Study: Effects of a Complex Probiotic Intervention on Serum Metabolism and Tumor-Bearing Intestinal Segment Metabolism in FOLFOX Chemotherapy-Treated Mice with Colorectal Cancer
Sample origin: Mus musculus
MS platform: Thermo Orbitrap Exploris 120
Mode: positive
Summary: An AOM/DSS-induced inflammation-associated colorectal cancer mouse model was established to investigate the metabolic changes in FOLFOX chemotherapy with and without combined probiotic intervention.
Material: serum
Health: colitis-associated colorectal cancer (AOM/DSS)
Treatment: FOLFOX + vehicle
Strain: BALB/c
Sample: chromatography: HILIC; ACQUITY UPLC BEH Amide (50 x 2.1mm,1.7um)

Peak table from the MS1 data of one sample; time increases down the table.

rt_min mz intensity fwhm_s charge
0.93 531.270 2.1e5 10 -
0.93 274.958 2.1e5 6 -
0.93 758.498 1.9e5 9 -
0.93 300.253 1.9e5 5 -
0.93 679.261 1.3e5 23 -
0.93 126.066 1.2e5 20 -
0.93 494.296 1.1e5 5 -
0.93 725.561 1.1e5 16 -
0.93 794.624 9.9e4 8 -
0.93 243.010 9.6e4 3 -
0.93 829.679 9.3e4 16 -
0.93 239.149 8.5e4 5 -
0.93 485.287 7.9e4 16 -
0.94 130.159 1.1e6 5 1
0.94 441.049 5.2e5 5 -
0.94 178.071 5.0e5 31 -
0.94 329.140 2.2e5 11 -
0.94 258.984 2.2e5 7 -
0.94 472.997 2.1e5 5 -
0.94 920.587 2.0e5 28 1
0.94 279.232 8.9e4 9 -
0.94 326.080 8.2e4 9 -
0.94 670.578 6.5e4 7 -
0.95 289.064 3.7e5 13 -
0.95 90.055 3.2e5 30 -
0.95 222.058 3.1e5 9 -
0.95 453.343 2.1e5 12 -
0.95 246.134 1.4e5 7 -
0.95 787.671 1.2e5 7 -
0.95 174.066 1.1e5 19 -
0.95 547.244 1.1e5 9 -
0.95 857.587 1.1e5 18 -
0.95 744.446 1.0e5 11 -
0.95 106.032 9.0e4 10 -
0.95 527.435 8.7e4 14 -
0.95 721.557 7.7e4 3 -
0.95 467.277 7.6e4 9 -
0.96 150.112 1.7e6 4 -
0.96 120.066 5.9e5 28 -
0.96 140.118 4.4e5 31 -
0.96 473.267 1.6e5 15 -
0.96 287.078 1.4e5 23 -
0.96 103.039 1.3e5 21 -
0.96 268.083 9.2e4 5 -
0.96 923.505 8.2e4 14 -
0.96 139.042 7.5e4 3 -
0.97 321.060 8.6e5 6 1
0.97 305.085 5.4e5 6 -
0.97 150.066 2.2e5 5 -
0.97 228.196 1.4e5 26 -
0.97 500.189 8.1e4 3 -
0.97 312.253 7.9e4 7 -
0.97 180.102 7.7e4 5 -
0.98 283.104 1.0e6 6 1
0.98 596.416 1.8e5 18 -
0.98 194.139 1.7e5 3 -
0.98 130.050 1.1e5 19 -
0.98 184.003 1.1e5 13 -
0.98 226.069 1.0e5 4 -
0.98 123.055 7.8e4 9 -
0.99 151.061 1.6e6 6 1
0.99 138.055 6.5e5 5 -
0.99 186.076 5.1e5 5 -
0.99 283.094 3.4e5 9 -
0.99 218.211 2.7e5 5 -
0.99 545.035 2.2e5 11 -
0.99 310.222 1.7e5 3 -
0.99 98.071 1.7e5 30 -
0.99 385.981 1.6e5 8 -
0.99 144.066 1.0e5 18 -
0.99 98.060 9.5e4 7 -
0.99 176.983 9.4e4 10 -
0.99 238.165 8.7e4 3 -
0.99 409.183 8.4e4 5 -
0.99 320.103 7.2e4 7 -
0.99 309.123 7.2e4 5 -
0.99 716.556 6.6e4 5 -
0.99 893.561 6.4e4 3 -
1.00 114.091 4.9e5 29 -
1.00 158.012 2.4e5 22 -
1.00 88.022 1.2e5 27 -
1.00 425.158 9.4e4 4 -
1.00 468.389 7.7e4 8 -
1.00 908.533 6.0e4 7 -
1.02 282.191 1.7e5 4 -
1.02 174.055 7.3e4 9 -
1.02 95.060 6.3e4 5 -
1.03 140.002 6.6e5 21 -
1.03 199.001 4.8e5 29 -
1.03 543.038 3.8e5 11 1
1.03 517.204 1.5e5 4 -
1.03 206.081 1.3e5 5 -
1.03 70.029 1.1e5 21 -
1.03 98.975 1.1e5 19 -
1.03 883.512 7.7e4 3 -
1.03 234.101 7.6e4 4 -
1.04 176.071 1.2e6 5 1
1.04 206.046 4.8e5 6 -
1.04 375.130 3.0e5 7 -
1.04 181.028 3.0e5 27 -
1.04 650.439 1.6e5 18 1
1.04 257.090 1.5e5 7 -
1.04 273.064 1.4e5 6 -
1.04 107.967 1.2e5 7 -
1.04 142.035 1.1e5 9 -
1.04 596.343 9.9e4 11 -
1.04 157.975 9.9e4 13 -
1.04 128.107 7.2e4 5 -
1.04 538.483 6.2e4 5 -
1.05 222.020 6.7e5 6 -
1.05 199.999 3.2e5 14 -
1.05 104.107 2.4e5 8 -
1.05 233.092 2.4e5 27 -
1.05 139.915 1.3e5 9 -
1.05 757.589 9.5e4 9 -
1.05 141.066 8.2e4 11 -
1.05 212.164 7.5e4 8 -
1.06 165.051 2.1e5 20 -
1.06 200.997 1.8e5 18 -
1.06 158.972 1.8e5 11 -
1.06 776.562 1.6e5 10 -
1.06 123.941 7.4e4 3 -
1.06 156.138 6.6e4 5 -
1.07 252.003 1.4e5 5 -
1.07 293.030 1.0e5 3 -
1.07 347.161 7.5e4 3 -
1.07 282.222 6.5e4 5 -
1.07 125.107 6.0e4 5 -
1.08 174.185 2.0e6 5 1
1.08 512.467 3.5e5 13 1
1.08 160.060 2.7e5 27 -
1.08 277.068 2.1e5 5 -
1.08 386.200 1.0e5 7 -
1.08 293.042 8.9e4 4 -
1.08 289.092 7.6e4 5 -
1.08 468.389 7.1e4 3 -
1.08 120.056 5.9e4 3 -
1.09 249.028 3.9e5 6 -
1.09 843.579 1.1e5 7 -
1.09 118.068 9.5e4 9 -
1.09 566.514 7.7e4 13 -
1.09 146.081 7.6e4 13 -
1.10 375.036 1.2e5 3 -
1.10 331.205 1.1e5 7 -
1.10 131.081 8.4e4 12 -
1.12 554.324 4.1e5 9 1
1.12 409.199 4.0e5 5 -
1.12 829.619 3.6e5 6 1
1.12 136.062 3.3e5 7 -
1.12 162.066 3.1e5 21 -
1.12 393.225 3.0e5 6 1
1.12 204.086 2.4e5 7 -
1.12 307.108 2.1e5 31 -
1.12 845.593 2.0e5 6 1
1.12 827.607 1.8e5 6 1
1.12 847.607 1.5e5 6 1
1.12 300.144 1.5e5 4 -
1.12 482.325 1.1e5 13 -
1.13 324.059 1.4e6 3 -
1.13 129.066 1.1e6 29 -
1.13 308.085 7.5e5 3 -
1.13 416.301 6.2e5 4 1
1.13 83.060 6.1e5 46 -
1.13 243.097 4.0e5 6 -
1.13 127.098 3.4e5 15 -
1.13 169.061 2.6e5 31 -
1.13 510.355 2.2e5 11 -
1.13 165.066 2.2e5 7 -
1.13 340.991 1.9e5 3 -
1.13 353.232 1.6e5 24 -
1.13 337.142 1.6e5 29 -
1.13 113.046 1.6e5 29 -
1.13 325.017 1.6e5 3 -
1.13 379.223 1.2e5 14 -
1.13 300.034 1.1e5 4 -
1.13 257.067 9.1e4 13 -
1.13 302.088 9.0e4 5 -
1.13 304.109 8.7e4 9 -
1.13 213.149 8.4e4 3 -
1.13 855.635 8.1e4 3 -
1.13 831.694 7.2e4 7 -
1.14 267.059 5.1e5 4 -
1.14 317.211 3.4e5 8 -
1.14 220.108 2.7e5 35 -
1.14 510.452 2.2e5 10 -
1.14 832.639 2.0e5 8 -
1.14 351.216 1.7e5 12 -
1.14 339.134 1.5e5 13 -
1.14 292.158 1.4e5 19 -
1.14 89.035 1.0e5 12 -
1.15 363.216 1.4e6 6 1
1.15 112.050 8.6e5 5 -
1.15 335.222 7.0e5 8 1
1.15 79.230 4.7e5 3 -
1.15 79.008 4.1e5 2 -
1.15 79.452 3.6e5 3 -
1.15 210.134 2.6e5 10 -
1.15 96.922 2.5e5 11 -
1.15 150.076 2.4e5 9 -
1.15 80.948 1.6e5 33 -
1.15 231.088 1.3e5 19 -
1.15 484.436 1.3e5 9 -
1.15 114.893 1.2e5 5 -
1.15 251.048 1.2e5 9 -
1.15 729.594 1.1e5 19 -
1.15 821.654 1.1e5 11 -
1.15 202.918 1.0e5 3 -
1.15 299.201 9.8e4 5 -
1.15 750.540 9.2e4 6 -
1.15 170.096 7.6e4 4 -
1.15 90.521 6.9e4 15 -
1.16 257.113 1.8e6 5 1
1.16 245.077 1.7e6 4 1
1.16 203.081 3.4e5 25 -
1.16 218.139 2.9e5 4 -
1.16 356.982 2.6e5 13 -
1.16 722.016 2.5e5 21 -
1.16 290.002 2.1e5 18 -
1.16 362.974 2.1e5 13 -
1.16 262.103 2.0e5 3 -
1.16 91.966 1.7e5 7 -
1.16 132.066 1.4e5 13 -
1.17 777.590 1.4e6 18 1
1.17 733.996 1.4e6 13 -
1.17 731.999 1.1e6 15 -
1.17 159.076 8.5e5 42 -
1.17 737.990 5.8e5 18 -
1.17 739.101 5.2e5 13 -
1.17 299.089 2.9e5 27 -
1.17 366.081 2.7e5 11 -
1.17 368.078 2.0e5 10 -
1.17 498.325 1.5e5 4 -
1.17 181.999 1.5e5 20 -
1.17 326.217 1.3e5 3 -
1.18 730.002 5.9e5 13 -
1.18 743.096 4.2e5 13 -
1.18 345.002 3.1e5 20 -
1.18 745.092 2.8e5 11 -
1.18 739.987 2.7e5 13 -
1.18 452.395 1.5e5 25 -
1.18 723.531 1.5e5 14 -
1.18 288.005 1.4e5 19 -
1.19 735.993 1.1e6 15 -
1.19 562.524 1.9e5 8 -
1.19 728.005 1.9e5 13 -
1.19 156.984 1.6e5 10 -
1.19 346.999 1.6e5 17 -
1.19 343.263 1.4e5 6 -
1.21 358.979 5.1e5 12 -
1.21 611.053 2.6e5 9 -
1.21 564.522 1.9e5 9 -
1.21 196.067 1.8e5 13 -
1.21 722.533 1.7e5 5 -
1.21 473.554 1.7e5 5 -
1.21 197.973 1.5e5 16 -
1.21 813.619 1.5e5 3 -
1.21 725.528 1.3e5 9 -
1.21 567.074 1.2e5 7 -
1.22 247.092 2.9e6 6 1
1.22 115.050 2.3e6 5 -
1.22 553.058 2.3e6 15 -
1.22 391.053 1.8e6 21 -
1.22 871.078 1.2e6 17 -
1.22 289.041 1.1e6 21 -
1.22 550.062 1.1e6 15 -
1.22 605.062 9.6e5 19 -
1.22 981.078 6.6e5 17 -
1.22 656.069 6.2e5 21 -
1.22 979.081 6.1e5 17 -
1.22 230.046 6.0e5 17 -
1.22 718.021 5.5e5 21 -
1.22 399.162 4.5e5 5 -
1.22 211.071 4.1e5 5 -
1.22 337.050 4.0e5 12 -
1.22 229.082 3.9e5 6 -
1.22 420.550 3.6e5 8 -
1.22 397.044 3.5e5 16 -
1.22 869.080 3.3e5 9 -
1.22 97.028 2.8e5 5 -
1.22 714.029 2.2e5 18 -
1.22 443.057 2.0e5 13 -
1.22 551.561 1.9e5 13 -
1.22 183.996 1.8e5 15 -
1.22 976.086 1.5e5 16 -
1.22 563.523 1.5e5 5 -
1.22 286.044 1.4e5 29 -
1.22 313.078 1.4e5 5 -
1.22 1119.576 1.2e5 4 -
1.23 552.060 2.7e6 17 -
1.23 874.073 2.2e6 19 1
1.23 79.230 2.0e6 19 -
1.23 393.050 1.9e6 20 -
1.23 551.061 1.8e6 15 -
1.23 501.054 1.7e6 21 -
1.23 79.452 1.5e6 19 -
1.23 344.041 1.4e6 16 -
1.23 555.055 1.3e6 11 1
1.23 607.059 1.1e6 20 1
1.23 870.079 8.4e5 14 -
1.23 1114.585 8.3e5 17 1
1.23 662.060 8.0e5 19 -
1.23 78.786 7.8e5 19 -
1.23 339.047 7.0e5 18 -
1.23 606.061 6.4e5 17 -
1.23 495.062 6.0e5 18 -
1.23 447.051 5.6e5 17 -
1.23 1186.103 5.3e5 19 -
1.23 419.552 5.1e5 11 -
1.23 610.184 4.6e5 54 1
1.23 1033.083 4.0e5 19 -
1.23 417.555 3.3e5 18 -
1.23 874.573 3.3e5 7 -
1.23 977.084 3.3e5 11 -
1.23 1031.086 3.2e5 16 -
1.23 553.558 2.7e5 5 -
1.23 311.548 2.7e5 10 -
1.23 685.203 2.6e5 61 -
1.23 552.559 2.6e5 8 -
1.23 549.065 2.5e5 11 -
1.23 872.575 2.4e5 18 -
1.23 269.074 2.3e5 5 -
1.23 554.557 2.3e5 10 1
1.23 584.473 2.2e5 41 -
1.23 714.981 2.2e5 19 -
1.23 392.051 2.2e5 17 -
1.23 365.550 2.1e5 10 -
1.23 346.038 2.0e5 11 -
1.23 364.551 1.9e5 7 -
1.23 999.078 1.9e5 16 -
1.23 343.041 1.7e5 17 -
1.23 666.055 1.6e5 20 -
1.23 1114.084 1.6e5 15 -
1.23 132.455 1.6e5 19 -
1.23 471.556 1.4e5 21 -
1.23 313.545 1.3e5 9 -
1.23 364.084 1.3e5 9 -
1.23 925.081 1.3e5 6 -
1.23 550.561 1.2e5 5 -
1.24 181.037 2.5e6 14 -
1.24 499.057 2.2e6 20 -
1.24 721.055 2.2e6 19 1
1.24 873.075 2.0e6 17 -
1.24 79.008 1.6e6 19 -
1.24 1188.099 1.6e6 19 1
1.24 395.047 1.1e6 19 -
1.24 823.067 1.0e6 17 -
1.24 79.674 8.4e5 19 -
1.24 389.056 8.3e5 20 -
1.24 877.069 8.3e5 19 1
1.24 232.043 7.1e5 19 -
1.24 982.077 6.8e5 16 -
1.24 445.054 6.1e5 14 -
1.24 741.098 5.6e5 12 -
1.24 815.079 5.3e5 19 -
1.24 720.019 4.5e5 21 -
1.24 664.057 4.5e5 16 -
1.24 418.553 4.3e5 19 -
1.24 978.084 4.2e5 18 -
1.24 875.572 3.0e5 13 1
1.24 712.568 2.9e5 9 -
1.24 873.574 2.9e5 15 -
1.24 183.035 2.8e5 12 -
1.24 737.104 2.7e5 11 -
1.24 88.064 2.7e5 9 -
1.24 714.998 2.4e5 6 -
1.24 713.567 2.4e5 19 -
1.24 827.061 2.3e5 17 -
1.24 199.970 2.2e5 11 -
1.24 716.557 2.1e5 17 -
1.24 86.071 2.1e5 7 -
1.24 141.067 2.0e5 10 -
1.24 291.038 2.0e5 19 -
1.24 882.545 1.9e5 11 -
1.24 200.078 1.8e5 6 -
1.24 132.677 1.7e5 19 -
1.24 868.082 1.7e5 16 -
1.24 981.576 1.6e5 5 -
1.24 885.540 1.5e5 6 -
1.24 730.071 1.5e5 5 -
1.24 143.064 1.4e5 7 -
1.24 205.075 1.4e5 7 -
1.24 132.899 1.4e5 19 -
1.24 180.037 1.3e5 12 -
1.24 284.047 1.2e5 9 -
1.24 724.013 1.1e5 7 -
1.24 741.984 1.1e5 7 -
1.25 1198.084 3.1e6 18 1
1.25 448.050 2.7e6 20 -
1.25 716.061 2.4e6 19 -
1.25 115.063 2.4e6 7 1
1.25 497.060 1.9e6 20 1
1.25 872.076 1.8e6 18 -
1.25 819.073 1.6e6 18 1
1.25 442.059 1.5e6 17 -
1.25 660.063 1.2e6 16 -
1.25 980.079 9.3e5 19 -
1.25 603.065 5.3e5 19 -
1.25 343.005 4.5e5 20 -
1.25 360.976 4.4e5 14 -
1.25 182.103 4.2e5 5 -
